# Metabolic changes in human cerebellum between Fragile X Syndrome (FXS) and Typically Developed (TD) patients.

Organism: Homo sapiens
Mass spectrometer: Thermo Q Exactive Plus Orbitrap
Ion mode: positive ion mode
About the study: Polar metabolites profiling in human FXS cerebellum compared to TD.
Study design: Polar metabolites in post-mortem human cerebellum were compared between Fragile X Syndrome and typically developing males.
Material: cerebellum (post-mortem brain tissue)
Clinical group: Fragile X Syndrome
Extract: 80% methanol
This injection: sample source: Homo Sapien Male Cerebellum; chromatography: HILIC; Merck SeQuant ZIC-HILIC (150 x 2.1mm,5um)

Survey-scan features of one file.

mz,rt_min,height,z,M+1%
172.108,3.28,1.7e4,-,-
201.976,3.28,1.7e4,-,-
639.611,3.28,1.6e4,-,-
120.102,3.30,3.6e4,-,-
204.142,3.30,2.8e4,-,-
108.081,3.30,2.1e4,-,-
117.066,3.30,2.0e4,-,-
183.102,3.30,1.5e4,-,-
172.097,3.32,7.5e4,-,-
97.040,3.32,3.5e4,-,-
130.106,3.32,2.7e4,-,-
256.263,3.32,2.2e4,-,-
242.175,3.32,2.2e4,-,-
100.051,3.32,1.9e4,-,-
96.083,3.32,1.6e4,-,-
91.095,3.35,2.7e4,-,-
186.196,3.35,2.5e4,-,-
152.107,3.35,2.5e4,-,-
211.200,3.35,2.0e4,-,-
148.043,3.37,1.5e5,-,-
111.044,3.37,3.3e4,-,-
272.258,3.37,3.0e4,-,-
334.172,3.37,2.2e4,-,-
236.073,3.37,2.1e4,-,-
285.334,3.37,2.1e4,-,-
322.143,3.40,1.3e5,-,-
232.027,3.40,6.0e4,-,-
205.064,3.40,4.6e4,-,-
370.233,3.40,2.4e4,-,-
195.088,3.40,1.5e4,-,-
277.085,3.42,5.6e4,-,-
125.082,3.42,3.4e4,-,-
212.081,3.42,3.2e4,-,-
212.118,3.42,3.1e4,-,-
299.081,3.42,2.6e4,-,-
292.103,3.42,2.4e4,-,-
156.102,3.42,2.0e4,-,-
114.055,3.42,1.9e4,-,-
159.157,3.42,1.7e4,-,-
246.170,3.45,1.7e5,-,-
163.042,3.45,3.0e4,-,-
216.123,3.45,2.0e4,-,-
227.175,3.45,1.9e4,-,-
181.060,3.45,1.8e4,-,-
153.091,3.45,1.7e4,-,-
223.108,3.47,1.4e5,1,23
263.139,3.47,5.8e4,-,-
120.081,3.47,5.7e4,-,-
124.087,3.47,5.6e4,-,-
278.248,3.47,2.6e4,-,-
83.050,3.47,2.3e4,-,-
209.069,3.47,2.1e4,-,-
758.220,3.47,2.1e4,-,-
270.154,3.47,2.0e4,-,-
138.066,3.47,1.8e4,-,-
258.170,3.47,1.8e4,-,-
796.737,3.47,1.8e4,-,-
188.092,3.49,4.6e4,-,-
222.149,3.49,1.5e4,-,-
247.173,3.52,3.0e4,-,-
153.139,3.52,2.4e4,-,-
156.077,3.52,2.1e4,-,-
88.073,3.54,4.3e4,-,-
117.066,3.54,3.4e4,-,-
287.081,3.54,3.3e4,-,-
214.180,3.54,2.7e4,-,-
423.182,3.54,2.3e4,-,-
253.128,3.54,2.3e4,-,-
206.083,3.54,2.2e4,-,-
182.190,3.54,2.0e4,-,-
522.597,3.54,1.8e4,-,-
187.131,3.54,1.6e4,-,-
116.071,3.57,8.9e4,-,-
212.033,3.57,2.4e4,-,-
110.097,3.57,2.3e4,-,-
172.108,3.57,1.9e4,-,-
129.085,3.57,1.6e4,-,-
71.050,3.57,1.5e4,-,-
126.103,3.59,2.0e4,-,-
198.112,3.59,1.9e4,-,-
150.091,3.59,1.8e4,-,-
372.347,3.59,1.7e4,-,-
173.156,3.59,1.6e4,-,-
227.164,3.59,1.3e4,-,-
233.149,3.62,1.9e5,-,-
281.149,3.62,3.5e4,-,-
244.154,3.62,2.9e4,-,-
403.298,3.62,1.8e4,-,-
610.576,3.62,1.7e4,-,-
825.772,3.62,1.7e4,-,-
154.912,3.64,2.4e4,-,-
121.040,3.67,9.3e4,-,-
200.237,3.67,2.7e4,-,-
103.087,3.67,2.7e4,-,-
838.784,3.67,2.0e4,-,-
377.229,3.67,2.0e4,-,-
908.861,3.67,1.9e4,-,-
163.123,3.67,1.8e4,-,-
200.201,3.69,3.8e4,-,-
303.145,3.69,2.6e4,-,-
120.066,3.69,2.1e4,-,-
154.061,3.71,7.6e4,-,-
253.118,3.71,5.0e4,-,-
164.107,3.71,2.5e4,-,-
170.081,3.74,1.8e5,-,-
112.051,3.74,2.9e4,-,-
344.227,3.74,2.5e4,-,-
100.051,3.74,2.4e4,-,-
208.133,3.74,2.3e4,-,-
108.081,3.74,2.2e4,-,-
250.927,3.74,2.0e4,-,-
286.103,3.76,6.4e4,-,-
152.071,3.76,3.8e4,-,-
134.081,3.76,3.5e4,-,-
140.082,3.76,2.2e4,-,-
107.061,3.76,2.1e4,-,-
201.160,3.76,2.0e4,-,-
114.055,3.76,1.8e4,-,-
107.967,3.79,2.9e4,-,-
167.107,3.79,2.5e4,-,-
133.101,3.79,2.4e4,-,-
186.008,3.79,2.0e4,-,-
669.621,3.79,1.7e4,-,-
123.080,3.79,1.5e4,-,-
294.145,3.81,5.3e4,-,-
144.102,3.81,2.3e4,-,-
176.143,3.81,2.1e4,-,-
230.175,3.81,1.9e4,-,-
110.097,3.81,1.8e4,-,-
544.457,3.81,1.6e4,-,-
112.089,3.81,1.6e4,-,-
272.222,3.81,1.4e4,-,-
377.145,3.84,3.8e4,-,-
242.175,3.84,3.2e4,-,-
234.153,3.84,2.6e4,-,-
278.211,3.84,2.0e4,-,-
156.994,3.84,1.6e4,-,-
150.055,3.86,8.3e4,-,-
134.060,3.86,3.4e4,-,-
149.060,3.86,3.4e4,-,-
131.997,3.86,2.7e4,-,-
297.058,3.86,2.3e4,-,-
225.123,3.86,2.0e4,-,-
328.295,3.86,1.9e4,-,-
168.066,3.89,1.1e5,-,-
142.086,3.89,9.3e4,-,-
113.104,3.89,3.2e4,-,-
533.540,3.89,2.1e4,-,-
199.011,3.89,1.9e4,-,-
210.029,3.89,1.6e4,-,-
283.104,3.91,9.5e4,-,-
468.389,3.91,3.9e4,-,-
221.095,3.91,2.8e4,-,-
219.185,3.91,2.0e4,-,-
149.096,3.91,1.4e4,-,-
312.130,3.93,1.7e5,-,-
227.175,3.93,2.8e4,-,-
272.258,3.93,2.6e4,-,-
209.069,3.93,1.9e4,-,-
418.380,3.93,1.9e4,-,-
169.170,3.96,2.9e4,-,-
231.134,3.96,2.8e4,-,-
151.087,3.96,2.5e4,-,-
84.064,3.96,2.4e4,-,-
445.164,3.96,2.3e4,-,-
444.332,3.96,2.3e4,-,-
256.263,3.96,2.1e4,-,-
164.107,3.96,2.1e4,-,-
168.102,3.96,1.9e4,-,-
180.088,3.98,5.5e4,-,-
158.992,3.98,2.4e4,-,-
242.113,3.98,2.1e4,-,-
313.134,4.01,2.7e4,-,-
200.237,4.01,2.2e4,-,-
269.161,4.03,1.3e5,-,-
150.113,4.03,1.0e5,-,-
212.087,4.03,7.2e4,-,-
113.112,4.03,2.9e4,-,-
610.183,4.03,2.6e4,-,-
155.047,4.03,2.1e4,-,-
124.076,4.03,2.1e4,-,-
215.154,4.06,1.6e5,1,23
156.042,4.06,1.4e5,-,-
124.087,4.06,4.8e4,-,-
206.025,4.06,4.2e4,-,-
120.102,4.06,4.1e4,-,-
140.082,4.06,2.4e4,-,-
758.220,4.06,2.1e4,-,-
313.085,4.08,8.1e4,-,-
358.143,4.08,4.2e4,-,-
154.913,4.08,1.9e4,-,-
208.133,4.08,1.8e4,-,-
211.169,4.08,1.6e4,-,-
194.154,4.08,1.5e4,-,-
237.196,4.10,2.1e4,-,-
236.092,4.10,2.1e4,-,-
304.300,4.10,2.0e4,-,-
316.175,4.13,2.4e4,-,-
332.331,4.13,2.4e4,-,-
75.094,4.13,2.3e4,-,-
169.097,4.13,2.3e4,-,-
556.441,4.13,2.1e4,-,-
83.050,4.13,2.1e4,-,-
200.165,4.13,2.1e4,-,-
302.196,4.13,1.9e4,-,-
280.129,4.15,5.7e4,-,-
532.384,4.15,5.6e4,-,-
200.128,4.15,2.2e4,-,-
269.101,4.15,2.0e4,-,-
166.123,4.15,1.9e4,-,-
137.046,4.18,1.1e5,-,-
437.345,4.18,2.0e4,-,-
251.077,4.20,1.3e5,-,-
479.191,4.20,3.7e4,-,-
266.013,4.20,3.3e4,-,-
203.103,4.20,2.8e4,-,-
156.077,4.20,2.5e4,-,-
241.116,4.20,2.5e4,-,-
297.242,4.20,2.1e4,-,-
212.033,4.20,2.1e4,-,-
149.060,4.20,2.1e4,-,-
296.135,4.23,5.4e4,-,-
176.038,4.23,4.3e4,-,-
307.997,4.23,3.2e4,-,-
186.197,4.23,2.4e4,-,-
160.116,4.23,2.1e4,-,-
133.064,4.23,2.1e4,-,-
433.254,4.23,1.9e4,-,-
124.076,4.23,1.9e4,-,-
176.143,4.23,1.8e4,-,-
118.123,4.25,1.8e5,-,-
212.103,4.25,7.0e4,-,-
178.053,4.25,3.9e4,-,-
87.056,4.25,2.3e4,-,-
225.123,4.25,2.2e4,-,-
258.109,4.25,2.0e4,-,-
152.107,4.25,1.7e4,-,-
246.134,4.25,1.6e4,-,-
251.106,4.28,1.9e4,-,-
191.048,4.30,4.3e4,-,-
88.079,4.30,4.0e4,-,-
166.098,4.30,1.8e4,-,-
248.114,4.30,1.8e4,-,-
143.154,4.32,2.0e5,-,-
233.915,4.32,8.2e4,-,-
274.092,4.32,3.7e4,-,-
169.170,4.32,2.6e4,-,-
171.157,4.32,2.4e4,-,-
307.948,4.32,2.0e4,-,-
195.088,4.32,2.0e4,-,-
140.143,4.32,1.9e4,-,-
134.027,4.35,7.4e4,-,-
223.108,4.35,7.3e4,-,-
112.051,4.35,3.6e4,-,-
162.907,4.35,3.2e4,-,-
153.102,4.35,2.3e4,-,-
247.111,4.37,1.2e5,-,-
128.954,4.37,7.4e4,-,-
282.142,4.37,3.0e4,-,-
103.087,4.37,2.4e4,-,-
151.087,4.37,2.3e4,-,-
262.118,4.37,2.3e4,-,-
328.296,4.37,2.3e4,-,-
261.164,4.40,4.4e4,-,-
205.086,4.40,4.1e4,-,-
74.095,4.40,3.7e4,-,-
174.112,4.40,3.0e4,-,-
278.248,4.40,2.5e4,-,-
182.190,4.40,2.5e4,-,-
256.175,4.40,2.2e4,-,-
334.172,4.40,2.0e4,-,-
193.122,4.40,1.9e4,-,-
81.070,4.40,1.5e4,-,-
212.104,4.42,7.1e4,-,-
155.047,4.42,2.2e4,-,-
137.025,4.42,2.1e4,-,-
119.086,4.45,1.2e5,-,-
271.092,4.45,7.1e4,-,-
657.234,4.45,6.2e4,-,-
137.059,4.45,4.1e4,-,-
242.223,4.45,3.2e4,-,-
193.095,4.45,2.6e4,-,-
221.116,4.45,2.2e4,-,-
184.889,4.45,2.1e4,-,-
124.076,4.45,1.7e4,-,-
304.300,4.45,1.6e4,-,-
242.100,4.47,1.1e5,-,-
184.097,4.47,4.3e4,-,-
126.991,4.47,3.1e4,-,-
134.081,4.47,2.4e4,-,-
460.238,4.47,2.3e4,-,-
307.997,4.47,2.2e4,-,-
265.176,4.47,2.2e4,-,-
132.089,4.47,1.8e4,-,-
310.176,4.50,4.5e4,-,-
134.063,4.50,3.1e4,-,-
128.071,4.50,3.1e4,-,-
160.901,4.50,2.8e4,-,-
758.220,4.50,2.7e4,-,-
245.149,4.50,2.5e4,-,-
227.175,4.50,2.1e4,-,-
149.060,4.50,2.1e4,-,-
258.074,4.50,2.1e4,-,-
684.201,4.50,1.9e4,-,-
202.107,4.52,1.2e5,-,-
113.104,4.52,3.6e4,-,-
90.055,4.52,2.6e4,-,-
152.071,4.52,2.4e4,-,-
297.058,4.54,2.6e4,-,-
188.092,4.54,2.6e4,-,-
73.077,4.54,2.4e4,-,-
155.107,4.54,2.0e4,-,-
147.065,4.54,1.9e4,-,-
115.087,4.57,6.1e4,-,-
418.379,4.57,2.7e4,-,-
168.123,4.57,2.1e4,-,-
114.106,4.59,8.6e4,-,-
235.973,4.59,4.2e4,-,-
370.233,4.59,2.8e4,-,-
199.186,4.59,2.6e4,-,-
544.458,4.59,1.7e4,-,-
152.022,4.62,1.7e5,-,-
166.073,4.62,1.4e5,-,-
258.170,4.62,6.5e4,-,-
124.087,4.62,5.1e4,-,-
753.518,4.62,2.9e4,-,-
192.138,4.62,2.9e4,-,-
122.097,4.62,2.8e4,-,-
610.184,4.62,2.5e4,-,-
237.196,4.62,2.2e4,-,-
132.150,4.62,2.1e4,-,-
95.024,4.62,1.9e4,-,-
159.157,4.62,1.8e4,-,-
249.107,4.64,9.0e4,-,-
124.087,4.64,4.5e4,-,-
259.049,4.64,4.0e4,-,-
140.082,4.64,3.1e4,-,-
347.135,4.64,2.9e4,-,-
512.415,4.64,2.8e4,-,-
112.100,4.64,2.2e4,-,-
75.056,4.64,2.1e4,-,-
228.122,4.66,1.1e5,-,-
215.154,4.66,8.9e4,-,-
134.118,4.66,4.8e4,-,-
155.093,4.66,4.1e4,-,-
171.100,4.66,3.4e4,-,-
156.102,4.66,3.2e4,-,-
158.030,4.66,3.1e4,-,-
380.337,4.66,2.9e4,-,-
183.186,4.66,2.7e4,-,-
167.107,4.66,2.4e4,-,-
307.949,4.66,2.1e4,-,-
114.053,4.69,1.5e5,-,-
114.081,4.69,9.6e4,-,-
86.072,4.69,4.8e4,-,-
229.013,4.69,3.1e4,-,-
199.176,4.69,2.4e4,-,-
114.077,4.71,7.8e4,-,-
234.185,4.71,3.1e4,-,-
202.166,4.71,2.3e4,-,-
122.071,4.74,3.0e4,-,-
156.077,4.74,2.9e4,-,-
265.104,4.74,2.9e4,-,-
290.269,4.74,2.4e4,-,-
306.054,4.76,5.1e4,-,-
127.123,4.76,3.9e4,-,-
111.044,4.76,3.7e4,-,-
289.040,4.76,2.8e4,-,-
112.089,4.76,2.2e4,-,-
198.185,4.76,2.1e4,-,-
144.081,4.79,5.8e4,-,-
207.113,4.79,3.7e4,-,-
86.061,4.81,1.6e5,-,-
241.154,4.81,1.6e5,1,13
118.065,4.81,1.4e5,-,-
131.049,4.81,1.1e5,-,-
149.060,4.81,9.6e4,-,-
304.059,4.81,8.3e4,-,-
210.050,4.81,8.0e4,-,-
107.049,4.81,6.3e4,-,-
157.984,4.81,4.6e4,-,-
209.069,4.81,4.6e4,-,-
181.053,4.81,4.3e4,-,-
97.085,4.81,3.6e4,-,-
144.102,4.81,2.7e4,-,-
551.631,4.81,2.3e4,-,-
176.143,4.81,2.2e4,-,-
219.185,4.81,2.0e4,-,-
298.114,4.83,1.8e5,-,-
143.082,4.83,8.0e4,-,-
300.195,4.83,4.9e4,-,-
263.032,4.83,4.0e4,-,-
445.164,4.83,3.8e4,-,-
193.095,4.83,3.7e4,-,-
89.073,4.83,2.9e4,-,-
231.134,4.83,2.9e4,-,-
192.102,4.83,2.7e4,-,-
126.103,4.83,2.1e4,-,-
150.091,4.83,2.0e4,-,-
272.258,4.83,1.9e4,-,-
